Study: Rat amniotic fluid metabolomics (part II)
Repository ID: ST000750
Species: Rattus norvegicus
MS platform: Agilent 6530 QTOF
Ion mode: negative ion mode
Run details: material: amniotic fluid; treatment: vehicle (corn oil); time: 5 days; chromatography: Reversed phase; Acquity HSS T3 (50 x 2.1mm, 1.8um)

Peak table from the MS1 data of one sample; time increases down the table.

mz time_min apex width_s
257.080 1.48 2.0e3 6
303.054 1.48 1.4e3 3
413.120 1.48 1.4e3 4
360.102 1.48 1.3e3 3
176.900 1.48 1.2e3 30
311.139 1.48 1.1e3 4
73.030 1.48 1.0e3 3
436.241 1.48 9.7e2 5
352.075 1.48 8.8e2 9
197.026 1.48 8.7e2 3
308.073 1.48 8.3e2 7
406.103 1.48 8.2e2 10
225.061 1.49 3.1e3 36
311.143 1.49 1.3e3 5
312.007 1.49 1.3e3 11
297.117 1.49 1.3e3 5
267.985 1.49 1.0e3 12
162.042 1.49 1.0e3 8
345.134 1.50 2.4e3 9
264.049 1.50 1.4e3 11
174.077 1.51 1.7e3 5
141.013 1.51 9.0e2 4
333.985 1.51 9.0e2 8
87.009 1.51 8.9e2 14
145.054 1.51 3.0e3 5
199.029 1.51 1.6e3 8
242.094 1.51 1.4e3 5
220.990 1.51 8.4e2 5
201.051 1.52 1.5e3 3
290.968 1.52 1.3e3 6
324.022 1.52 9.9e2 9
334.052 1.53 1.4e3 8
418.141 1.54 2.0e3 8
304.092 1.54 1.9e3 11
413.118 1.54 1.1e3 5
319.025 1.54 8.5e2 2
240.064 1.55 2.5e3 5
318.086 1.55 2.2e3 11
205.034 1.55 2.0e3 4
324.103 1.55 1.8e3 12
